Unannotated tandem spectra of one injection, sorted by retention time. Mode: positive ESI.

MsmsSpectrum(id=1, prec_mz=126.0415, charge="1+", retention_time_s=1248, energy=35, mz_array=[69.042, 84.960, 85.051, 101.025, 102.022, 103.026, 105.983, 118.035, 119.025, 119.036, 120.014, 120.033, 121.015, 121.036], intensity_array=[122, 165, 372, 826, 1000, 951, 124, 190, 138, 627, 168, 748, 978, 761])

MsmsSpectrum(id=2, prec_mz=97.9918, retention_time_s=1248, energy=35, mz_array=[56.966], intensity_array=[1000])

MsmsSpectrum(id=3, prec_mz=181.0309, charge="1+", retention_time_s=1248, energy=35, mz_array=[116.989, 134.999, 153.009, 158.015, 176.025], intensity_array=[41, 899, 1000, 330, 495])

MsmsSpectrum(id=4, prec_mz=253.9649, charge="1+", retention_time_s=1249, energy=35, mz_array=[117.125, 146.137, 212.938, 220.912, 230.949, 248.947, 253.964], intensity_array=[30, 31, 844, 101, 1000, 397, 70])

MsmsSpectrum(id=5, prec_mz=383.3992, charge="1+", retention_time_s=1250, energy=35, mz_array=[89.047, 160.005, 176.786, 193.134, 226.988, 248.948, 249.947, 266.958, 267.958, 290.923, 304.721, 308.936, 356.106, 357.921], intensity_array=[370, 406, 401, 513, 426, 477, 477, 1000, 542, 854, 411, 873, 380, 458])

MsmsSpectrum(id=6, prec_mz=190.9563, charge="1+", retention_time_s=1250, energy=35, mz_array=[117.074, 145.101, 190.956], intensity_array=[70, 39, 1000])

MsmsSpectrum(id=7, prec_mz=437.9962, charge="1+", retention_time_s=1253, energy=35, mz_array=[126.107, 136.049, 142.154, 158.933, 218.937, 220.250, 228.910, 239.150, 246.005, 274.960, 374.156], intensity_array=[183, 186, 159, 198, 704, 147, 153, 212, 175, 1000, 178])

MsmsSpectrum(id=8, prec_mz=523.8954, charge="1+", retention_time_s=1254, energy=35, mz_array=[56.893, 127.061, 237.286, 259.277, 272.962, 298.943], intensity_array=[240, 224, 223, 223, 1000, 238])

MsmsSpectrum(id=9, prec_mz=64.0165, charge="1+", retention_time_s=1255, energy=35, mz_array=[62.837], intensity_array=[1000])

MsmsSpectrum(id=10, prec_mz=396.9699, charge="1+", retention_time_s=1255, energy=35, mz_array=[127.101, 192.990, 211.000, 216.006, 219.861, 220.796, 230.794, 234.016, 241.775, 274.961, 326.885, 336.952, 370.899], intensity_array=[305, 896, 747, 814, 307, 1000, 391, 376, 324, 419, 331, 323, 684])

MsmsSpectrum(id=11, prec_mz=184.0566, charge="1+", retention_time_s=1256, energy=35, mz_array=[54.064, 56.978, 63.991, 98.097, 100.025, 117.051, 118.035, 119.988, 135.062, 136.046, 136.996, 137.972, 137.997, 138.043, 138.875, 143.030, 143.049, 144.115, 155.007, 156.008, 160.013, 161.013, 161.041, 161.059, 174.145, 178.023, 179.024, 179.051], intensity_array=[36, 38, 34, 43, 102, 300, 210, 46, 284, 226, 271, 41, 776, 58, 35, 144, 76, 40, 333, 1000, 72, 313, 453, 117, 41, 108, 458, 187])

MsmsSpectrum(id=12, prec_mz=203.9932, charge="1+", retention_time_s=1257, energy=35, mz_array=[50.033, 61.923, 70.056, 136.950, 136.988, 154.998, 156.944, 160.004, 166.086, 170.078, 173.009, 178.014, 180.909, 180.992, 198.920, 198.987], intensity_array=[43, 43, 34, 46, 86, 1000, 35, 63, 40, 48, 328, 619, 144, 37, 72, 41])

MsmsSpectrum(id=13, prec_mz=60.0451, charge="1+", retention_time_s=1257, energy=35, mz_array=[60.045, 60.081], intensity_array=[1000, 7])

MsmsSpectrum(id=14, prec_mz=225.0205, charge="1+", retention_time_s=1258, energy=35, mz_array=[96.081, 116.989, 134.999, 139.123, 153.009, 158.015, 175.992, 176.025, 179.005, 181.031, 198.971, 199.042, 202.022, 208.181], intensity_array=[148, 31, 620, 40, 606, 678, 40, 1000, 64, 77, 33, 99, 33, 95])

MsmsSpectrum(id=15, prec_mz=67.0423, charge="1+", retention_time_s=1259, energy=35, mz_array=[51.494, 51.632, 62.482, 67.042], intensity_array=[500, 407, 505, 1000])

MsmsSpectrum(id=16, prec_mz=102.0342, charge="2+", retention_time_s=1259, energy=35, mz_array=[52.581, 55.644, 56.966, 58.066, 59.061, 60.958, 63.819, 67.511, 69.225, 72.082, 72.155, 72.202, 74.061, 74.097, 76.516, 78.998, 79.018, 88.024, 90.527, 92.027, 97.008, 120.024, 120.033, 150.966], intensity_array=[32, 30, 303, 78, 65, 1000, 31, 154, 30, 48, 35, 35, 263, 252, 58, 67, 345, 263, 43, 38, 948, 187, 63, 35])

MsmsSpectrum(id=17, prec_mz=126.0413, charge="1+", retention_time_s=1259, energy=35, mz_array=[58.915, 77.890, 84.960, 85.052, 88.096, 88.886, 101.025, 102.022, 103.005, 103.026, 116.861, 119.036, 120.033, 120.058, 121.015, 121.029, 121.032, 121.036], intensity_array=[128, 112, 212, 327, 123, 143, 766, 1000, 166, 705, 120, 496, 748, 117, 942, 123, 160, 775])

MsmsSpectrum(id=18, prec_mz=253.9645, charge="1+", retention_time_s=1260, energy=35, mz_array=[67.039, 78.971, 97.135, 107.117, 135.968, 212.938, 215.826, 215.840, 230.949, 248.947, 253.965], intensity_array=[30, 34, 32, 36, 32, 985, 245, 81, 1000, 416, 81])

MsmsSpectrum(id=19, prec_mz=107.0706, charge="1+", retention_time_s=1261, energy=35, mz_array=[54.985, 63.941, 79.055, 91.055], intensity_array=[480, 458, 494, 1000])

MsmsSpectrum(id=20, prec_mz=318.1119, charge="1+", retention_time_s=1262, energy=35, mz_array=[128.056, 201.007, 216.865, 219.017, 230.032, 248.044, 254.033, 268.049, 270.064, 272.043, 272.080, 286.059, 288.074, 290.090, 295.096, 313.106, 318.112], intensity_array=[46, 50, 150, 104, 137, 530, 280, 67, 190, 191, 182, 62, 170, 835, 773, 1000, 111])

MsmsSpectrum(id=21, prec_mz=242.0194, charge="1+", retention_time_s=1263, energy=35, mz_array=[67.023, 86.981, 87.021, 90.887, 192.990, 194.987, 195.988, 210.965, 212.998, 213.989, 213.999, 216.005, 218.004, 218.966, 219.004, 231.999, 236.947, 236.968, 237.015], intensity_array=[53, 45, 43, 50, 61, 172, 1000, 61, 214, 177, 751, 55, 85, 521, 331, 67, 76, 112, 292])

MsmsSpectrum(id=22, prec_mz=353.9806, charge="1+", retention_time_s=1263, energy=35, mz_array=[84.865, 94.928, 96.111, 182.158, 193.990, 212.001], intensity_array=[488, 448, 398, 488, 1000, 734])

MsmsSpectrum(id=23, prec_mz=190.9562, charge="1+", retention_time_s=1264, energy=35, mz_array=[62.997, 68.899, 84.963, 86.007, 102.105, 104.921, 190.956], intensity_array=[30, 32, 31, 31, 37, 34, 1000])

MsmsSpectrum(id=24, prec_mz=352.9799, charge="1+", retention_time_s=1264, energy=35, mz_array=[51.002, 192.989, 211.000, 216.005, 234.016, 239.021, 242.030, 295.993, 318.003, 326.884], intensity_array=[156, 1000, 708, 748, 525, 268, 169, 169, 155, 276])

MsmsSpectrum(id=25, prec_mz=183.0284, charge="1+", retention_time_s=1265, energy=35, mz_array=[118.986, 136.000, 136.996, 153.010, 154.010, 155.007, 160.012, 178.023], intensity_array=[39, 38, 788, 41, 51, 1000, 293, 472])

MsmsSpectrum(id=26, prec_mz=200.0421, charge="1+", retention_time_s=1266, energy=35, mz_array=[50.061, 59.017, 90.096, 131.112, 132.966, 134.963, 134.999, 135.992, 136.000, 150.976, 152.974, 154.010, 159.016, 168.987, 173.992, 176.025, 176.951, 176.980, 176.989, 177.026, 178.003, 192.003, 194.987, 195.968, 200.043], intensity_array=[79, 73, 95, 96, 152, 163, 110, 127, 500, 271, 182, 595, 437, 90, 103, 192, 133, 288, 149, 1000, 91, 89, 804, 80, 127])

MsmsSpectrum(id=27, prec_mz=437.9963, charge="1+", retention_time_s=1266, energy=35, mz_array=[61.033, 93.042, 105.023, 111.086, 137.136, 194.123, 214.272, 272.958, 274.960, 318.912, 344.884, 353.930, 358.408], intensity_array=[142, 152, 160, 146, 141, 166, 701, 146, 1000, 150, 211, 159, 152])

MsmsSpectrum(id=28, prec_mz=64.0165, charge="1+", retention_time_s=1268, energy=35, mz_array=[50.339, 54.185, 59.416], intensity_array=[922, 892, 1000])

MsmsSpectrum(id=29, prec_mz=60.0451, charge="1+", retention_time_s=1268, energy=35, mz_array=[60.045, 60.081], intensity_array=[1000, 7])

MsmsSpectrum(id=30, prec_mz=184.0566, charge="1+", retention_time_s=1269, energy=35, mz_array=[64.049, 72.081, 98.097, 100.025, 117.051, 118.035, 119.988, 119.995, 120.032, 121.956, 135.062, 136.045, 136.996, 137.997, 138.043, 143.030, 143.048, 155.007, 156.008, 160.012, 160.923, 161.013, 161.041, 161.059, 161.953, 178.023, 179.024, 179.051, 184.057], intensity_array=[39, 38, 67, 85, 371, 228, 43, 44, 48, 41, 311, 247, 289, 728, 51, 171, 119, 383, 1000, 40, 60, 341, 583, 146, 39, 88, 407, 169, 60])

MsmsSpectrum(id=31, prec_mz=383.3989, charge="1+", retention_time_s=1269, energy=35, mz_array=[64.963, 77.935, 90.016, 102.141, 127.846, 150.861, 248.947, 266.958, 267.959, 282.935, 289.926], intensity_array=[317, 266, 302, 281, 268, 331, 688, 1000, 421, 455, 475])

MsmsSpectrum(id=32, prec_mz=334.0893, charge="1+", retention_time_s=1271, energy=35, mz_array=[63.919, 73.029, 96.092, 96.865, 141.046, 172.224, 188.234, 193.107, 286.042, 288.057, 304.053, 306.068, 310.698, 311.074, 329.084], intensity_array=[54, 54, 57, 51, 53, 51, 54, 54, 71, 1000, 79, 846, 53, 135, 81])

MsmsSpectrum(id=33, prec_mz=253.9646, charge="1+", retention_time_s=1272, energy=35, mz_array=[78.982, 81.932, 212.938, 214.879, 214.892, 230.949, 248.947, 253.965], intensity_array=[34, 38, 1000, 193, 208, 942, 425, 153])

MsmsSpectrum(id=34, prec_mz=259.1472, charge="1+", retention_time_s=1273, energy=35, mz_array=[52.964, 83.038, 95.856, 134.082, 209.968, 212.962, 212.976, 212.989, 215.996, 217.159, 230.933, 232.872, 235.992, 236.004, 248.943, 253.967, 253.980], intensity_array=[91, 100, 101, 109, 258, 224, 1000, 513, 917, 142, 201, 111, 759, 212, 134, 143, 161])

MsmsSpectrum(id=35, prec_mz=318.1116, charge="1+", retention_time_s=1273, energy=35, mz_array=[201.007, 219.017, 230.033, 248.044, 254.033, 268.049, 270.064, 272.044, 272.080, 286.060, 288.075, 290.091, 295.096, 313.107, 318.112], intensity_array=[48, 93, 158, 485, 214, 91, 187, 153, 160, 58, 161, 758, 712, 1000, 96])

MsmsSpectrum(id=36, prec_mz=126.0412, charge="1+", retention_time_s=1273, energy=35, mz_array=[50.957, 51.031, 59.080, 63.901, 78.898, 85.051, 93.896, 100.025, 101.025, 102.022, 103.026, 119.036, 119.901, 120.014, 120.033, 121.015, 121.036], intensity_array=[85, 92, 97, 93, 119, 201, 96, 116, 1000, 782, 609, 378, 96, 168, 670, 895, 508])

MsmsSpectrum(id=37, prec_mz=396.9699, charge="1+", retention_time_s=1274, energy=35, mz_array=[53.031, 116.041, 122.004, 192.990, 211.000, 215.094, 215.106, 216.005, 226.246, 265.122, 284.939, 326.885, 329.909, 370.898], intensity_array=[137, 146, 132, 397, 258, 1000, 337, 240, 144, 148, 136, 226, 193, 227])

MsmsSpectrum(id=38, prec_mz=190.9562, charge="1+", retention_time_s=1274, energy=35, mz_array=[63.042, 66.979, 81.037, 148.112, 174.091, 188.136, 190.956], intensity_array=[29, 33, 33, 44, 32, 37, 1000])

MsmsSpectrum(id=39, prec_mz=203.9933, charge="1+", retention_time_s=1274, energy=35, mz_array=[60.022, 120.093, 126.129, 127.121, 136.988, 154.998, 173.009, 178.014, 180.909, 180.992, 181.909, 198.920, 201.030], intensity_array=[35, 33, 37, 41, 53, 1000, 295, 575, 110, 60, 39, 83, 43])

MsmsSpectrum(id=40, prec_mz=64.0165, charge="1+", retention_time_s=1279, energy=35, mz_array=[50.492, 51.071, 52.784, 58.428, 61.692], intensity_array=[758, 763, 823, 1000, 869])

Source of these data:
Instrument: Q Exactive
Study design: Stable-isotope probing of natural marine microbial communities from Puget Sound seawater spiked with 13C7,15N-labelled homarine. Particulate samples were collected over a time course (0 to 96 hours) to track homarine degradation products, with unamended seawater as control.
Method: HILIC positive mode DDA
Material: marine particulate matter on filter
Setting: Puget Sound seawater, 8 m depth, summer
Treatment: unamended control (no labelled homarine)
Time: 0 hours
Latitude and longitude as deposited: 48.15 N, 123.01 W
Title: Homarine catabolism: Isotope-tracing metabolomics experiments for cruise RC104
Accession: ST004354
